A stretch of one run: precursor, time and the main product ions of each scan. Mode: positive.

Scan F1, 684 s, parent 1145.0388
strong: 1145.0276
medium: 575.5007 / 577.5150 / 589.5157 / 591.5300 / 601.5149 / 603.5364 / 615.5347 / 871.7656
weak: 263.2285 / 547.4586 / 549.4860 / 551.4954 / 561.4811 / 563.4842 / 563.5055 / 565.5085 / 565.5299 / 573.4774 / 578.5262 / 579.5320 / 587.5031 / 605.5225 / 605.5504 / 843.7340 / 845.7458 / 853.7634 / 857.7526 / 861.7448 / 862.7276 / 862.7837 / 870.7463 / 885.7868 / 887.7594 / 888.7601 / 1128.0249

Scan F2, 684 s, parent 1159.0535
strong: 577.5160 / 603.5313 / 1159.0504
medium: 575.5002 / 579.5306 / 601.5167 / 605.5464 / 629.5472 / 859.7698 / 885.7849 / 1142.0253
weak: 265.2514 / 339.2884 / 549.4862 / 551.4979 / 578.5181 / 602.5211 / 604.5330 / 631.5596 / 857.7523 / 858.7613 / 867.7714 / 884.7708 / 887.7995

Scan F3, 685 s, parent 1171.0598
strong: 1171.0486
medium: 577.5201 / 589.5124 / 591.5328 / 601.5178 / 603.5316 / 615.5278 / 871.7700 / 897.7835
weak: 277.2553 / 339.2892 / 575.5016 / 579.5272 / 587.5052 / 599.5078 / 605.5452 / 613.5154 / 617.5460 / 619.5488 / 627.5253 / 629.5554 / 631.5669 / 853.7595 / 857.7525 / 869.7565 / 879.7733 / 883.7723 / 885.8033 / 888.7537 / 888.7753 / 888.8071 / 899.8151 / 911.7942 / 1136.0303 / 1154.0024 / 1154.0398

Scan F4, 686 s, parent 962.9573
strong: 577.5164 / 605.5490 / 661.6108 / 663.6250 / 689.6406
medium: 549.4865 / 633.5804 / 635.5959 / 717.6734
weak: 239.2366 / 265.2532 / 579.5324 / 607.5627 / 691.6572 / 945.8829 / 959.8202

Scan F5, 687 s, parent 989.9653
strong: 603.5326 / 604.5362 / 689.6406 / 690.6436
medium: 578.5209 / 606.5496 / 632.5673 / 662.6140 / 688.6290 / 716.6609 / 972.8995
weak: 265.2525 / 266.2548 / 339.2895 / 575.5015 / 576.5061 / 577.5176 / 605.5485 / 631.5632 / 633.5784 / 634.5817 / 659.5961 / 660.5996 / 661.6116 / 687.6268 / 691.6597 / 692.6637 / 715.6561 / 718.6763 / 986.7533

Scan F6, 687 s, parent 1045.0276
strong: 760.7476 / 788.7827
medium: 74.0977 / 100.1136 / 504.5158 / 522.5254 / 532.5483 / 550.5521 / 677.5407 / 746.7066 / 778.7576 / 806.7929 / 816.8060
weak: 88.1138 / 266.2654 / 540.5350 / 604.5363 / 701.6405 / 743.6609 / 778.7748 / 984.7856 / 1027.9058 / 1027.9410

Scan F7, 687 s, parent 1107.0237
strong: 577.5122 / 1107.0186
medium: 549.4851 / 551.4994 / 579.5287 / 833.7562 / 1089.9917
weak: 266.2469 / 523.4636 / 528.4681 / 547.4937 / 551.5632 / 552.5083 / 578.5165 / 601.5210 / 605.5639 / 805.7202 / 805.7502 / 861.8014 / 1046.8442

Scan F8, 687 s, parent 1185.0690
strong: 601.5179 / 603.5334 / 885.7874 / 1185.0668
medium: 605.5483 / 629.5490 / 631.5665 / 883.7721 / 911.8030 / 1168.0382
weak: 263.2366 / 339.2914 / 341.3018 / 575.5008 / 577.5163 / 602.5278 / 607.5646 / 627.5338 / 633.5775 / 857.7589 / 865.7582 / 867.7786 / 884.7842 / 887.8101 / 893.7949 / 902.8135 / 913.8110

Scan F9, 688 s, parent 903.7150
strong: 603.5317 / 604.5361
medium: 601.5157 / 602.5202 / 605.5472 / 606.5502 / 886.7908
weak: 265.2529 / 575.5021 / 576.5098 / 577.5182 / 578.5179 / 629.5484 / 630.5505

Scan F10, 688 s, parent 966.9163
strong: 966.9191
medium: 579.5275 / 580.5258 / 664.6223 / 665.6468 / 666.6346 / 667.6458 / 691.6506 / 692.6557 / 693.6538
weak: 88.1124 / 409.3798 / 551.4949 / 578.4975 / 578.5244 / 581.5262 / 581.5443 / 601.5247 / 604.5258 / 605.5519 / 606.5561 / 607.5635 / 636.6005 / 637.6116 / 663.6369 / 665.6088 / 666.6649 / 669.6142 / 690.6503 / 691.6085 / 693.6860 / 720.7170 / 721.6513 / 884.7784 / 949.7991 / 949.8815

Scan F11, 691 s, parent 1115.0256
strong: 575.5023 / 577.5179 / 1098.0498 / 1115.0311
medium: 549.4865 / 551.5022 / 601.5180 / 603.5322 / 815.8008 / 841.7775 / 843.8336 / 857.7593
weak: 264.2684 / 537.5288 / 547.4673 / 561.5261 / 563.5391 / 565.5456 / 579.5368 / 585.5221 / 589.5572 / 591.5721 / 756.7294 / 757.7101 / 785.7570 / 812.7880 / 813.7850 / 814.8062 / 817.8246 / 829.7322 / 831.7223 / 831.7482 / 840.8217 / 842.8075 / 868.8472 / 869.8477

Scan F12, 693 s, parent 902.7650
strong: 603.5317
medium: 601.5179 / 602.5213 / 605.5463 / 885.7849
weak: 265.2530 / 339.2892 / 575.5029 / 577.5169 / 604.5362 / 629.5484

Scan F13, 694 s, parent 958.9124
strong: 659.6143 / 661.6434
medium: 102.1290 / 601.5224 / 603.5341 / 631.5578 / 673.6197 / 685.6243 / 941.8730
weak: 74.0985 / 88.1136 / 100.1151 / 247.2497 / 575.5057 / 605.5595 / 629.5432 / 630.5438 / 632.5738 / 633.5831 / 657.5745 / 658.5874 / 671.6021 / 671.6348 / 673.6533 / 675.6326 / 685.6603 / 687.6450 / 687.6686 / 713.6466 / 923.8331 / 941.9448

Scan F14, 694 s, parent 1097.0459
strong: 756.7202 / 812.7866 / 814.7949 / 816.8134 / 840.8157 / 842.8218 / 868.8530
medium: 262.2518 / 264.2685 / 528.5172 / 558.5729 / 560.5650 / 584.5723 / 586.5942 / 601.5027 / 612.5851 / 728.6830 / 784.7443 / 784.7642 / 858.8422 / 1080.0074
weak: 100.1164 / 121.1009 / 205.1926 / 236.2323 / 238.1440 / 253.1983 / 550.5452 / 614.6234 / 832.8107 / 896.8770

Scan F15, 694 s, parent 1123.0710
strong: 840.8099 / 842.8325 / 866.8281 / 868.8437 / 1123.0643
medium: 262.2516 / 264.2676 / 586.5922 / 754.7057 / 782.7350 / 810.7729 / 838.7960 / 894.8623
weak: 236.2377 / 500.4737 / 518.5021 / 526.4868 / 528.5225 / 544.5068 / 558.5650 / 578.5590 / 578.5801 / 584.5584 / 584.5800 / 586.5634 / 596.5851 / 606.6168 / 610.5936 / 612.6031 / 614.6199 / 756.7161 / 756.7439 / 844.8492 / 858.8290 / 860.8411 / 896.9022

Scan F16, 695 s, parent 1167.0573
strong: 869.8472 / 1150.0887 / 1167.0426
medium: 601.5168 / 603.5326 / 627.5323 / 866.8268 / 867.8322 / 868.8466 / 893.8495 / 895.8649
weak: 262.2531 / 264.2678 / 573.4862 / 575.5027 / 577.5165 / 585.5714 / 586.5947 / 587.5912 / 589.5535 / 599.4982 / 605.5515 / 612.6082 / 613.6082 / 629.5436 / 781.7231 / 782.7352 / 783.7468 / 808.7494 / 809.7579 / 865.8190 / 881.7557 / 883.7697 / 892.8450 / 894.8587 / 909.7942

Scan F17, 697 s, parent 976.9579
strong: 577.5198 / 677.6437 / 703.6595
medium: 591.5363 / 605.5508 / 675.6288 / 689.6422
weak: 549.4874 / 563.5035 / 619.5640 / 633.5829 / 647.5946 / 649.6111 / 663.6259 / 691.6580 / 705.6756 / 717.6757 / 731.6916 / 959.8995

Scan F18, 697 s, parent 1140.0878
strong: 782.7376 / 840.8154 / 842.8295 / 866.8303 / 868.8472 / 1123.0703
medium: 264.2705 / 584.5765 / 586.5937 / 754.7037 / 810.7714 / 838.8020 / 894.8640
weak: 262.2539 / 526.5067 / 576.5057 / 591.5449 / 599.5027 / 600.5013 / 612.6268 / 614.6106 / 677.6193 / 703.6611 / 810.7441 / 840.2372 / 844.8557 / 855.8276 / 856.8528 / 857.8375 / 857.8602 / 865.7677 / 866.7380 / 883.7790 / 883.8797 / 885.8668 / 1136.3365

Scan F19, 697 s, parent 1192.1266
strong: 892.8487 / 894.8643 / 1175.1016
medium: 262.2537 / 612.6060 / 808.7552 / 890.8312
weak: 264.2705 / 610.5901 / 614.6255 / 806.7375 / 896.8781 / 909.7842

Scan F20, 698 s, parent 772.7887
strong: 475.5237 / 755.7612 / 772.7892
medium: 279.2318 / 298.2757 / 492.5512
weak: 83.0875 / 85.1040 / 97.1015 / 111.1162 / 125.1301 / 139.1487 / 141.1631 / 169.1938 / 181.1894 / 225.2642 / 251.2763 / 263.2669 / 349.3759 / 375.4144 / 389.4162 / 419.3829 / 433.4146 / 461.4173 / 473.5093 / 477.5378 / 501.5519 / 503.4722 / 517.5029 / 531.5149 / 545.5177 / 559.5591 / 571.6292 / 585.6238 / 599.6479 / 643.6255

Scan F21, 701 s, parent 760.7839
strong: 461.5053 / 760.7910
medium: 184.0758 / 239.2732 / 245.2276 / 263.2324 / 461.5272 / 489.5519 / 575.5124 / 707.7415 / 743.7283 / 743.7498
weak: 57.0758 / 83.0896 / 85.1000 / 85.1104 / 97.1052 / 111.1184 / 125.1339 / 155.1855 / 169.1961 / 184.0600 / 281.2447 / 379.4316 / 463.5252 / 478.5188 / 575.4953 / 743.7671

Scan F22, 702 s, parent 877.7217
strong: 577.5175 / 578.5219 / 603.5337 / 604.5372
medium: 576.5063 / 580.5314
weak: 239.2371 / 265.2535 / 575.5027 / 579.5278 / 602.5200 / 605.5524 / 606.5543 / 860.7759 / 877.7187

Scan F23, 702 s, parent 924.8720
strong: 577.5176 / 601.5237 / 603.5338 / 625.5196 / 625.5879 / 627.5356 / 651.5327 / 651.6077 / 907.7694
medium: 313.2655 / 339.2913 / 369.3536 / 575.5018 / 599.4988 / 602.5223 / 623.5059 / 629.5414
weak: 203.1762 / 217.1948 / 269.2264 / 289.2578 / 337.2717 / 599.5221 / 624.5137 / 629.5597 / 889.7507 / 889.7789

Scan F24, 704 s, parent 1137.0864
strong: 782.7368 / 854.8287 / 856.8398 / 880.8406 / 882.8683 / 1137.0946
medium: 264.2607 / 580.5301 / 600.6079 / 743.6906 / 852.7896 / 852.8242 / 868.8574 / 880.7606 / 880.8702
weak: 250.2606 / 262.2461 / 264.2733 / 306.1852 / 502.4897 / 578.5378 / 581.5597 / 598.5942 / 601.5132 / 603.5261 / 607.5471 / 616.5792 / 623.5009 / 782.7701 / 796.7401 / 796.7679 / 837.7463 / 856.7980 / 858.8649 / 882.8297 / 1076.9181

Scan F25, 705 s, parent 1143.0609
strong: 577.5182 / 603.5328 / 1126.0872 / 1143.0592
medium: 575.5034 / 605.5486 / 842.8315 / 843.8325 / 869.8454 / 885.7850
weak: 264.2665 / 265.2582 / 551.4973 / 579.5307 / 587.5401 / 587.5853 / 591.5739 / 631.5638 / 785.7601 / 840.8107 / 841.7823 / 841.8259 / 844.8506 / 845.8575 / 857.7560 / 868.8437 / 870.8624 / 871.8654 / 897.8842 / 1125.0732

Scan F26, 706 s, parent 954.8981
strong: 603.5297 / 605.5445 / 655.5657 / 657.5764 / 937.8135
medium: 74.0977 / 339.2856 / 599.4897 / 601.5192 / 604.5311 / 605.5795 / 606.5570 / 607.5660 / 627.5341 / 629.5443 / 631.5600 / 631.6071 / 633.5970 / 652.5404 / 653.5422 / 653.5673 / 654.5551 / 681.5801 / 681.6291 / 698.6613 / 853.7179 / 919.7927
weak: 100.1122 / 102.1338 / 133.0998 / 393.3258 / 575.5025

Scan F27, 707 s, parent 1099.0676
strong: 842.8295 / 1099.0638
medium: 730.6901 / 814.8018 / 816.8124 / 844.8340 / 870.8549
weak: 100.1105 / 264.2653 / 264.2744 / 545.4629 / 566.5499 / 578.5785 / 586.5902 / 614.6068 / 717.6696 / 758.7432 / 786.7631 / 786.7879 / 788.7715 / 788.7972 / 804.7816 / 814.7584 / 816.8594 / 834.8265 / 860.8256 / 862.8580 / 870.8010 / 898.9018 / 997.8966

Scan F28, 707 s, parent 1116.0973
strong: 842.8294 / 1099.0626
medium: 116.1442 / 814.7883 / 816.8143 / 844.8489 / 870.8582
weak: 117.1494 / 236.2349 / 264.2591 / 264.2708 / 565.5441 / 586.5865 / 586.6141 / 590.5739 / 591.5840 / 614.6123 / 730.7006 / 758.7237 / 758.7593 / 786.7789 / 814.8207 / 832.8016 / 832.8464 / 834.8108 / 842.7567 / 844.7759 / 860.8546 / 870.8778 / 1098.9991

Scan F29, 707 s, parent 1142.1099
strong: 842.8311 / 868.8469 / 1125.0868
medium: 784.7550 / 840.8137 / 844.8477 / 870.8609 / 896.8786
weak: 262.2546 / 264.2674 / 586.5964 / 606.6188 / 612.6072 / 614.6237 / 756.7224 / 812.7813 / 860.8441 / 886.8608

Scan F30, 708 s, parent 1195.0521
strong: 895.8655 / 1178.1174
medium: 601.5192 / 603.5321 / 629.5499 / 631.5590 / 893.8486 / 894.8578 / 897.8820
weak: 262.2532 / 264.2692 / 575.5015 / 605.5529 / 610.5930 / 612.6128 / 613.6159 / 614.6268 / 631.5287 / 631.5878 / 810.7601 / 811.7553 / 811.7838 / 892.8531 / 893.7546 / 895.7641 / 896.8210 / 896.8575 / 896.8881 / 897.7914 / 913.8687 / 915.9056 / 921.8289 / 921.8828 / 1177.1167

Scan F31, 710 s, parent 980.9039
strong: 580.5193 / 650.6165 / 678.6344 / 679.6489 / 681.5712 / 681.6266 / 683.6065 / 706.6832 / 707.6867 / 963.7474
medium: 100.1143 / 102.1303 / 429.0913 / 594.5420 / 603.5337 / 639.4097 / 653.5412 / 692.6402 / 692.6718 / 693.6565 / 705.6738 / 706.6358 / 707.7092 / 879.7322 / 879.7552 / 895.7244 / 898.7429 / 963.8350
weak: 221.0894 / 608.5562 / 631.5715

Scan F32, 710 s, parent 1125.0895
strong: 842.8292 / 868.8450 / 1125.0736
medium: 756.7190 / 784.7462 / 840.8149 / 844.8523 / 870.8649 / 896.8766
weak: 236.2349 / 262.2531 / 264.2674 / 502.4951 / 546.5149 / 584.5777 / 586.5954 / 606.5958 / 606.6166 / 612.5991 / 612.6257 / 614.6290 / 624.6398 / 784.7955 / 812.7549 / 812.7780 / 842.7633 / 844.8214 / 853.7280 / 860.8231 / 860.8478 / 862.8510 / 868.7901 / 886.8470 / 886.8769 / 888.8562 / 1107.9822

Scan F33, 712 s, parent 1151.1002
strong: 868.8464 / 870.8658 / 894.8554 / 1151.0905
medium: 614.6110 / 782.7415 / 810.7654 / 866.8384 / 896.8762
weak: 262.2539 / 264.2679 / 266.2866 / 500.4869 / 526.4926 / 586.5845 / 606.6241 / 612.6062 / 612.6291 / 614.6396 / 634.6494 / 784.7554 / 828.7790 / 866.7988 / 888.8597 / 888.8873 / 1134.0872 / 1147.4155

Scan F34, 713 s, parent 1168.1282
strong: 868.8461 / 870.8612 / 894.8560 / 1151.0922
medium: 614.6147 / 782.7402 / 810.7631 / 866.8325 / 896.8721
weak: 262.2501 / 264.2683 / 526.5038 / 586.5931 / 606.6145 / 612.5956 / 612.6252 / 784.7480 / 810.7935 / 884.8700

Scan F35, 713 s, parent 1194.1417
strong: 894.8617 / 896.8771 / 1177.1196
medium: 612.6038 / 614.6259 / 808.7554 / 892.8475
weak: 262.2545 / 264.2687 / 810.7783 / 870.8723 / 872.8625 / 898.8848 / 920.8585

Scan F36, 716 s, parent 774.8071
strong: 475.5235 / 774.8024
medium: 97.1020 / 263.2385 / 281.2482 / 477.5374 / 757.7725
weak: 57.0726 / 69.0728 / 71.0901 / 83.0871 / 85.1038 / 111.1170 / 113.1320 / 125.1342 / 139.1457 / 153.1534 / 155.1813 / 161.1339 / 167.1818 / 181.1967 / 183.2148 / 209.2350 / 237.2611 / 245.2211 / 253.2865 / 279.3096 / 283.2707 / 300.2901 / 307.3326 / 335.3656 / 473.4978 / 492.5498 / 501.5464 / 503.5554 / 739.7748

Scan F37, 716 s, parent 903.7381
strong: 603.5326 / 604.5370
medium: 601.5183 / 602.5213 / 605.5472 / 606.5505 / 886.7880
weak: 265.2514 / 575.5040 / 576.5078 / 577.5195 / 578.5181 / 629.5498 / 630.5518

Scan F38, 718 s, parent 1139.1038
strong: 856.8438 / 882.8571 / 1139.0958
medium: 264.2661 / 600.6135 / 784.7628 / 854.8328 / 858.8583 / 884.8780
weak: 88.1118 / 262.2539 / 528.5201 / 548.5262 / 573.5168 / 575.5103 / 598.5877 / 599.4922 / 599.5092 / 601.5190 / 602.6067 / 602.6327 / 620.6288 / 625.5217 / 731.6876 / 756.7424 / 770.7391 / 802.7542 / 827.7913 / 842.8339 / 857.7621 / 858.8157 / 868.8539 / 870.8906 / 874.8615 / 882.8000 / 1122.0140

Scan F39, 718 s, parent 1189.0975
strong: 1189.0994
medium: 603.5325 / 605.5498 / 607.5656 / 633.5797
weak: 88.1134 / 575.4993 / 577.5193 / 604.5358 / 631.5640 / 635.5987 / 659.5898 / 661.6030 / 661.6317 / 859.7490 / 859.7825 / 884.8871 / 887.8012 / 889.8201 / 906.8647 / 915.8362 / 1154.1367 / 1172.0902 / 1185.2609

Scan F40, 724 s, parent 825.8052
strong: 551.5024 / 552.5063
medium: 523.4691 / 524.4747 / 580.5356
weak: 239.2375 / 550.4898 / 579.5319

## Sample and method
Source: Homo sapiens
Method: positive ion mode
Dose: 1 uM
Time: 7 days
Material: white adipose tissue
Study: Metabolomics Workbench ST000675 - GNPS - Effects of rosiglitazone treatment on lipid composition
